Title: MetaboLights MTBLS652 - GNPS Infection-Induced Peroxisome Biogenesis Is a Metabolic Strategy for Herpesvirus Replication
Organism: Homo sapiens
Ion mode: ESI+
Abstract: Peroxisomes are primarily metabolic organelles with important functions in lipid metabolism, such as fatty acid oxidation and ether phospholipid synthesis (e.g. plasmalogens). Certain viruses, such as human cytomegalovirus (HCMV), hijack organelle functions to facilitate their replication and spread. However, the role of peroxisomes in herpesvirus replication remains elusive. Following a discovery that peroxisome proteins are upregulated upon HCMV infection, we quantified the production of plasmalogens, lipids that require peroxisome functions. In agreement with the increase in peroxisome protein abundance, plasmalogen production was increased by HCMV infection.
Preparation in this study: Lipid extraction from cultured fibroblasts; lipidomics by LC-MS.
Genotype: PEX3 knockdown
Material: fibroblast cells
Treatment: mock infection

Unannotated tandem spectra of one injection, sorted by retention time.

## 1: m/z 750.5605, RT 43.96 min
[740.571,28],[733.622,29],[732.384,52],[704.154,100],[687.437,25],[650.454,22],[642.737,28],[615.153,20],[597.098,24],[583.953,17]

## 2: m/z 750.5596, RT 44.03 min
[732.322,27],[704.073,100],[683.215,14],[681.907,17],[628.802,14],[615.269,37],[584.261,30],[554.949,14],[531.755,25],[524.286,18]

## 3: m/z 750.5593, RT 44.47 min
[732.039,21],[705.143,53],[703.793,25],[690.365,18],[663.060,76],[659.637,19],[613.537,19],[584.176,100],[561.846,32],[555.201,22]

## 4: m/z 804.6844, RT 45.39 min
[787.506,24],[786.838,27],[786.268,95],[785.620,28],[770.661,100],[632.533,13],[596.106,14],[548.696,47],[489.055,31],[354.943,24]

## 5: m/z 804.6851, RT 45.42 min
[786.937,15],[786.334,100],[785.526,33],[770.532,24],[696.570,24],[629.654,30],[562.379,11],[548.872,30],[482.289,10],[355.005,13]

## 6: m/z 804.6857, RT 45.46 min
[797.951,13],[792.790,14],[786.551,100],[775.520,13],[770.567,10],[686.410,10],[658.066,13],[636.287,11],[548.512,19],[489.018,15]

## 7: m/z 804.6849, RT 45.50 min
[786.630,100],[785.437,23],[771.166,12],[770.522,31],[758.072,41],[705.144,12],[697.902,23],[622.833,17],[561.823,13],[414.720,14]

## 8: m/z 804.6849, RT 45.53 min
[787.031,28],[786.507,100],[785.683,45],[770.644,19],[766.030,27],[757.395,15],[731.031,16],[721.122,15],[684.118,15],[488.702,55]

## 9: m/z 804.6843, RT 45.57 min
[786.432,85],[770.724,100],[769.247,21],[758.387,32],[746.403,24],[741.181,52],[697.031,23],[548.775,37],[414.961,39],[355.184,19]

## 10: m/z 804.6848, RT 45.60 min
[786.566,100],[785.744,32],[785.092,25],[770.776,13],[761.447,12],[645.111,17],[548.803,58],[488.553,26],[414.871,12],[354.986,15]

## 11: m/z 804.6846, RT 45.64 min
[786.852,100],[786.349,30],[785.827,31],[770.989,29],[770.489,36],[762.539,20],[758.273,34],[696.784,20],[658.414,16],[488.829,25]

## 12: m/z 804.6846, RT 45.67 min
[787.321,30],[786.631,100],[786.073,72],[772.710,30],[770.925,63],[682.741,27],[548.613,58],[488.754,37],[401.238,27],[355.062,54]

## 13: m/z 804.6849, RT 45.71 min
[788.386,64],[786.619,57],[786.074,79],[772.334,48],[758.578,47],[757.997,100],[744.445,27],[741.543,46],[548.881,42],[488.911,33]

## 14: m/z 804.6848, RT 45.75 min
[787.057,30],[786.326,100],[770.844,19],[770.277,20],[758.471,55],[757.864,33],[735.789,18],[489.005,27],[440.107,18],[327.048,14]

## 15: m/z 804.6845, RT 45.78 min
[787.553,15],[786.443,85],[775.746,18],[770.576,46],[769.134,21],[761.820,15],[758.409,100],[596.778,15],[548.851,17],[428.696,18]

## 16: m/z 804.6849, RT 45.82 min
[786.640,100],[785.749,11],[780.082,11],[770.581,15],[758.063,73],[688.080,11],[683.828,13],[548.778,13],[488.326,17],[414.970,29]

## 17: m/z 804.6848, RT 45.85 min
[795.307,22],[786.959,38],[786.253,100],[770.662,30],[758.404,91],[741.145,19],[740.052,16],[548.922,23],[488.889,37],[447.168,13]

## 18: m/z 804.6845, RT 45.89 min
[786.762,16],[785.984,49],[782.677,16],[770.195,18],[768.727,13],[762.116,17],[758.236,100],[756.276,13],[562.631,29],[548.941,14]

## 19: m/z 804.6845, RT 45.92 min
[786.583,100],[785.919,38],[770.497,19],[758.317,93],[705.473,10],[638.539,8],[549.125,11],[548.331,11],[488.811,20],[354.915,11]

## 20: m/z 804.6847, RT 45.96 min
[786.868,22],[786.258,24],[770.243,30],[758.240,100],[733.369,13],[720.098,14],[695.244,15],[645.036,15],[548.830,23],[489.058,40]

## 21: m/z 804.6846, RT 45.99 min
[786.940,34],[786.045,56],[770.987,11],[767.864,9],[758.036,100],[753.457,13],[706.132,9],[554.694,9],[548.870,15],[488.899,13]

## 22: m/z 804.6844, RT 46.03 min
[786.457,54],[772.615,7],[770.980,10],[770.472,24],[758.215,100],[756.450,7],[729.608,6],[719.971,6],[549.081,19],[483.047,8]

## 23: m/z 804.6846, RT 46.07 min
[792.199,24],[786.914,77],[786.365,49],[785.494,42],[768.415,17],[762.626,20],[758.573,41],[757.802,100],[733.589,38],[524.042,18]

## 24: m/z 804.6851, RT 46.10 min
[786.526,62],[785.987,32],[770.803,18],[758.172,100],[616.905,21],[548.833,13],[529.000,11],[524.011,13],[488.927,30],[414.744,34]

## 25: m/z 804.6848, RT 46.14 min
[787.366,39],[786.607,100],[758.081,64],[686.436,23],[683.497,14],[566.466,36],[562.137,30],[488.931,63],[415.012,15],[354.781,12]

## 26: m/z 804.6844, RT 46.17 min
[786.781,67],[786.102,49],[770.658,12],[758.844,8],[758.136,100],[732.108,9],[566.349,16],[548.821,17],[488.933,9],[415.103,15]

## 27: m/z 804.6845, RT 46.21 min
[786.501,31],[785.993,9],[780.949,6],[770.833,7],[758.566,22],[758.030,100],[687.056,12],[548.758,9],[489.034,9],[354.848,10]

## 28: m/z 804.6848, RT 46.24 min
[786.355,100],[785.562,18],[770.584,31],[762.121,11],[758.339,33],[757.737,39],[660.250,11],[524.101,12],[489.086,33],[414.924,14]

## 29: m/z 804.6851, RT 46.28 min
[795.441,12],[786.850,36],[786.190,99],[774.114,9],[770.395,14],[758.178,100],[733.782,16],[726.162,16],[658.799,11],[414.960,22]

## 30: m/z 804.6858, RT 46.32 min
[786.860,19],[786.311,85],[770.715,54],[758.331,100],[757.525,19],[737.885,9],[561.525,8],[548.136,13],[524.204,8],[488.757,35]

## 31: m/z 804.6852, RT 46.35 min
[786.685,64],[786.127,66],[772.683,37],[770.770,53],[768.566,40],[758.371,100],[736.009,26],[619.206,21],[548.901,66],[488.807,92]

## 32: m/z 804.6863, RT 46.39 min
[786.710,63],[786.180,62],[785.529,12],[770.777,40],[770.171,21],[758.122,100],[647.236,18],[548.803,19],[449.036,13],[354.922,15]

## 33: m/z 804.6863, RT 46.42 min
[787.570,19],[786.718,100],[785.997,36],[770.420,13],[758.665,17],[757.941,80],[741.946,15],[488.805,21],[432.471,20],[355.046,16]

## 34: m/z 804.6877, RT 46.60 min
[794.663,33],[787.032,12],[786.438,100],[768.912,28],[758.619,17],[757.919,30],[723.289,11],[718.368,12],[703.025,14],[488.795,47]

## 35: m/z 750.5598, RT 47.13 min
[733.213,25],[732.561,43],[715.621,27],[705.370,28],[703.856,100],[663.312,47],[651.206,31],[583.776,37],[524.154,28],[495.586,29]

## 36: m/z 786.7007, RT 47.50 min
[770.040,32],[768.949,100],[768.032,70],[740.163,15],[727.316,24],[701.660,48],[688.861,15],[657.242,16],[601.621,13],[568.089,18]

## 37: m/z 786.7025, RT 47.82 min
[777.216,54],[769.395,28],[768.332,100],[730.109,22],[728.877,23],[723.293,21],[688.011,67],[625.717,20],[568.275,20],[447.965,26]

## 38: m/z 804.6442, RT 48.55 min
[786.408,39],[770.774,6],[758.295,55],[663.348,100],[488.808,8],[414.752,8]

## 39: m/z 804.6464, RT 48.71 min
[786.501,61],[785.894,18],[770.526,34],[767.834,14],[757.991,76],[682.788,13],[663.492,100],[647.143,16],[548.869,20],[488.691,15]

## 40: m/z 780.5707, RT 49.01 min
[763.141,58],[762.503,100],[744.451,55],[716.379,21],[707.773,21],[681.913,30],[680.966,30],[650.913,26],[618.418,27],[578.375,20]

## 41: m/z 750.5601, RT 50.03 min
[732.486,100],[714.599,26],[706.959,33],[704.028,58],[663.210,35],[584.089,61],[562.264,22],[484.119,19],[474.047,22],[361.125,21]

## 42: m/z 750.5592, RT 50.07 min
[733.198,66],[732.346,61],[712.224,22],[706.259,22],[703.789,100],[660.878,20],[606.266,21],[594.169,20],[584.091,81],[524.371,36]

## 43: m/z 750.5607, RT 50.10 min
[733.205,15],[732.641,16],[731.926,33],[705.225,14],[704.015,100],[651.212,12],[584.623,13],[584.092,90],[561.973,15],[524.242,20]

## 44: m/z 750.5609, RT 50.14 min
[705.217,29],[703.880,100],[677.041,11],[664.540,9],[662.993,17],[585.372,17],[584.025,46],[569.964,14],[546.443,11],[524.230,11]

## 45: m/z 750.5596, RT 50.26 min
[732.517,100],[731.578,27],[714.868,31],[705.315,60],[663.079,37],[650.039,25],[633.244,25],[583.936,61],[575.922,24],[479.038,25]

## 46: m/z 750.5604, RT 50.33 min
[732.539,26],[706.839,17],[704.065,74],[662.362,14],[651.027,16],[584.170,100],[524.370,23],[465.880,17],[433.253,21],[341.962,20]

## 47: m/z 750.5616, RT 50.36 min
[732.250,39],[713.866,17],[704.070,87],[687.166,36],[664.032,16],[584.187,100],[569.279,16],[563.968,19],[562.196,20],[390.123,41]

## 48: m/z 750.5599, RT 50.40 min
[732.732,32],[705.781,26],[704.219,82],[703.704,100],[702.260,28],[663.103,33],[661.173,54],[561.926,25],[544.089,35],[524.193,52]

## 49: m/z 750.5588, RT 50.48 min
[732.637,16],[708.031,11],[704.971,15],[704.143,100],[684.946,15],[668.955,11],[642.760,33],[633.074,36],[584.074,29],[524.185,13]

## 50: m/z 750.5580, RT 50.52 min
[733.183,48],[732.074,53],[705.201,44],[704.018,100],[687.323,32],[665.389,32],[615.315,28],[584.104,48],[562.177,23],[394.198,13]

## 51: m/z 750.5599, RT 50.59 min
[733.454,24],[732.298,58],[712.327,26],[705.260,31],[703.953,100],[697.447,21],[688.033,23],[645.879,21],[584.160,53],[417.682,37]

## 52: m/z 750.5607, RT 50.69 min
[732.580,100],[721.825,26],[703.999,79],[696.535,19],[662.981,57],[632.760,24],[606.625,19],[583.837,30],[484.065,21],[392.245,23]

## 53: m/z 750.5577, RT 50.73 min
[733.667,34],[731.371,30],[713.964,35],[709.040,50],[704.199,100],[687.352,29],[660.515,33],[641.087,30],[583.963,45],[562.336,27]

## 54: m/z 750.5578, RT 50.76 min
[732.854,100],[725.448,18],[715.242,21],[707.397,30],[705.443,38],[703.986,49],[661.279,17],[653.156,27],[584.216,40],[524.214,68]

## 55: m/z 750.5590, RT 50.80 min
[733.097,100],[732.224,27],[729.825,41],[704.964,15],[704.273,43],[703.698,69],[690.331,19],[685.861,14],[585.363,17],[562.371,20]

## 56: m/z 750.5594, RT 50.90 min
[733.294,36],[729.917,26],[703.946,100],[663.398,20],[583.948,100],[539.341,17],[537.747,41],[524.255,18],[390.234,19],[363.158,21]

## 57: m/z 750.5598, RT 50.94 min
[732.636,51],[705.209,28],[704.059,100],[676.016,42],[651.035,19],[584.254,87],[583.641,46],[575.781,21],[562.046,20],[507.113,19]

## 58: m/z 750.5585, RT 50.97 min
[732.648,13],[711.805,26],[705.185,21],[703.949,100],[663.371,16],[640.869,23],[621.896,23],[584.084,58],[577.586,14],[358.087,17]

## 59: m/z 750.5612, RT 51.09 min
[733.240,14],[732.526,51],[704.003,100],[702.032,12],[678.210,13],[663.532,18],[584.195,29],[491.161,19],[385.157,17],[378.125,11]

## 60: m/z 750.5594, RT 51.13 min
[742.277,27],[732.762,61],[731.882,58],[703.870,100],[662.942,91],[594.418,29],[584.302,66],[583.490,23],[541.962,25],[524.160,34]

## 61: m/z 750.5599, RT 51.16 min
[732.450,37],[726.779,26],[717.943,27],[705.313,45],[703.973,95],[686.618,57],[615.236,31],[584.074,100],[573.250,24],[450.209,23]

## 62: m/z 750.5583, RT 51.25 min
[732.670,26],[731.708,19],[718.692,21],[714.172,31],[704.162,100],[703.649,93],[690.454,16],[669.433,49],[642.544,17],[584.182,52]

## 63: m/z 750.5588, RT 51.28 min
[732.659,31],[709.157,23],[704.375,56],[703.660,29],[651.461,23],[643.030,24],[614.003,31],[584.085,100],[569.931,25],[562.293,24]

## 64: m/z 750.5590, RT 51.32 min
[733.094,34],[732.073,100],[708.072,28],[704.978,49],[704.113,68],[632.081,30],[584.382,27],[583.849,39],[562.253,35],[524.046,21]

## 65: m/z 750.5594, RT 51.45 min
[732.056,64],[727.445,32],[709.267,29],[705.186,61],[703.996,72],[703.493,100],[662.990,45],[584.882,38],[584.080,49],[446.326,27]

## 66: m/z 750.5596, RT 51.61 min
[733.258,25],[732.484,29],[731.855,46],[715.596,21],[705.186,17],[704.454,21],[703.841,100],[606.988,36],[584.114,72],[446.364,43]

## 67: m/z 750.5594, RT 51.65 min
[732.790,54],[731.493,46],[703.670,100],[669.041,16],[651.417,34],[626.455,15],[585.003,18],[583.992,27],[542.027,16],[524.960,15]

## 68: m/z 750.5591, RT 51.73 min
[733.006,42],[732.081,53],[707.876,13],[705.966,15],[704.090,65],[700.786,21],[663.091,22],[651.037,14],[584.163,100],[416.986,32]

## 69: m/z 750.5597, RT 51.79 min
[733.210,46],[732.277,51],[727.987,19],[705.444,30],[703.967,100],[642.585,17],[611.673,19],[584.133,39],[511.704,14],[390.209,16]

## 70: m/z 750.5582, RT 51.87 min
[715.146,21],[705.279,14],[703.942,100],[669.030,12],[584.018,48],[524.329,13],[446.248,14],[437.445,11],[390.014,19],[283.126,12]

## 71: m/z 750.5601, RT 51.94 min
[741.127,19],[729.953,27],[709.131,23],[703.942,56],[685.569,29],[619.899,35],[595.112,18],[589.138,17],[584.123,100],[494.489,45]

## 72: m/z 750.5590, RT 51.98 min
[732.818,16],[731.332,22],[708.320,20],[705.341,38],[703.897,100],[663.002,14],[590.414,16],[584.984,22],[584.083,20],[565.143,29]

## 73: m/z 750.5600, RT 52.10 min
[733.290,31],[732.344,46],[716.207,25],[703.836,100],[663.330,51],[651.213,18],[606.400,54],[594.512,22],[583.679,31],[522.633,41]

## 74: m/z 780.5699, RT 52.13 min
[763.015,100],[747.948,19],[720.210,18],[711.781,23],[682.034,41],[681.179,31],[645.406,30],[583.833,42],[577.795,15],[464.037,17]

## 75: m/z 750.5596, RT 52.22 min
[732.643,48],[704.010,100],[682.949,21],[633.256,20],[630.938,33],[618.108,12],[616.616,24],[584.144,76],[562.201,31],[499.791,15]

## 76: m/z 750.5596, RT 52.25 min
[732.917,58],[732.147,100],[714.551,35],[705.120,22],[703.718,68],[687.481,25],[622.084,23],[590.205,23],[583.957,81],[567.896,44]

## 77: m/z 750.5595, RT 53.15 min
[733.314,30],[732.528,86],[705.036,18],[703.945,78],[686.247,25],[614.761,35],[584.230,100],[562.173,27],[482.652,24],[227.073,23]

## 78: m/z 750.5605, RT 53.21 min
[732.753,20],[732.198,35],[714.877,15],[703.937,100],[703.427,23],[662.880,16],[584.202,58],[568.316,20],[524.180,22],[522.278,17]

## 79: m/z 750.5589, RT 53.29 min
[732.655,23],[705.193,32],[703.889,100],[682.342,14],[663.327,18],[584.489,22],[583.963,44],[568.541,15],[524.022,26],[448.965,12]

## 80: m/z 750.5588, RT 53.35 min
[733.148,30],[732.642,62],[731.944,25],[714.238,37],[704.288,100],[663.286,28],[607.046,64],[584.160,48],[562.281,26],[467.249,27]

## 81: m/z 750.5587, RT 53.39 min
[732.725,56],[732.053,30],[715.766,34],[704.085,100],[682.498,23],[665.084,23],[608.309,37],[585.192,37],[584.120,65],[524.239,22]

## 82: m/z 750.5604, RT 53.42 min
[733.221,14],[705.399,27],[703.866,100],[687.361,27],[662.960,15],[651.240,17],[631.588,20],[594.978,21],[584.081,32],[524.145,14]

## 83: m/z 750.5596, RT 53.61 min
[718.353,24],[704.123,49],[703.499,16],[673.379,17],[645.301,17],[639.664,26],[614.483,24],[597.782,14],[590.593,27],[584.030,100]

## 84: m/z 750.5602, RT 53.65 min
[732.491,46],[703.972,29],[703.451,17],[657.793,31],[585.118,15],[584.116,100],[568.061,15],[545.988,25],[524.259,18],[444.961,13]

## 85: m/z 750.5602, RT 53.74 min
[733.564,21],[732.287,100],[730.049,21],[713.688,24],[711.482,27],[704.110,35],[687.311,23],[651.291,29],[584.136,88],[546.272,31]

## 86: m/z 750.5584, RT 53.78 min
[732.460,21],[705.366,17],[704.049,86],[632.164,25],[584.098,100],[581.919,19],[524.376,18],[447.345,21],[390.282,27],[357.998,20]

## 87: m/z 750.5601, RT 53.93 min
[732.479,33],[715.882,21],[705.179,32],[704.100,100],[682.363,67],[661.464,23],[655.291,21],[617.459,20],[584.033,96],[264.831,19]

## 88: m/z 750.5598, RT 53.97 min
[733.158,35],[732.265,69],[707.868,19],[703.866,84],[663.388,38],[648.334,20],[632.065,36],[596.697,22],[583.934,100],[390.268,18]

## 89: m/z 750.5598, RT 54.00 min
[732.881,16],[731.911,12],[730.195,10],[728.369,13],[714.250,15],[713.636,11],[703.956,31],[600.178,16],[584.131,100],[390.110,13]

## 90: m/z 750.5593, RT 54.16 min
[732.958,34],[732.155,19],[714.168,30],[704.037,100],[657.754,21],[655.147,31],[621.087,16],[584.033,58],[573.425,17],[524.129,20]

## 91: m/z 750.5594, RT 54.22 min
[732.860,77],[729.867,16],[704.045,100],[683.092,25],[650.130,35],[629.787,18],[562.148,44],[547.700,13],[469.485,21],[446.367,28]

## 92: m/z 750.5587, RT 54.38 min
[731.808,100],[715.334,33],[708.114,32],[703.566,62],[686.907,42],[634.791,27],[632.977,27],[575.213,32],[524.288,26],[392.287,37]

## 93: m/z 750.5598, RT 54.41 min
[732.500,67],[731.160,23],[709.116,24],[704.064,100],[681.944,17],[632.777,17],[629.420,20],[583.914,62],[562.162,34],[524.313,27]

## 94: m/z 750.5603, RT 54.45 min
[732.390,31],[715.030,12],[705.166,23],[703.987,100],[679.201,14],[676.372,9],[663.283,24],[647.376,12],[584.026,62],[547.251,13]

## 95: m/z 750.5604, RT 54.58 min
[732.996,50],[732.269,100],[705.498,52],[704.039,65],[703.510,27],[663.042,30],[657.708,20],[615.112,42],[584.069,21],[562.295,19]

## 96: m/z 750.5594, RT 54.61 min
[732.464,96],[704.043,53],[690.316,45],[651.166,32],[629.121,19],[584.402,31],[583.831,100],[560.201,20],[534.351,33],[378.286,23]

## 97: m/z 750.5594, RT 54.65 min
[732.722,50],[732.032,33],[705.433,28],[703.895,100],[651.309,52],[649.166,28],[633.230,31],[554.960,37],[524.236,26],[366.652,27]

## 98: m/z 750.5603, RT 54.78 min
[732.980,23],[732.377,100],[714.012,27],[704.687,16],[687.045,15],[681.757,20],[584.100,28],[562.118,16],[545.841,15],[494.499,22]

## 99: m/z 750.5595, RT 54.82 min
[732.959,22],[732.243,100],[704.057,57],[634.244,17],[632.797,18],[629.926,20],[584.116,68],[559.160,17],[547.298,17],[458.183,19]

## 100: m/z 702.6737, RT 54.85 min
[685.195,80],[684.602,100],[643.028,24],[614.471,25],[587.336,32],[584.438,29],[572.492,25],[503.125,32],[475.509,25],[295.032,29]
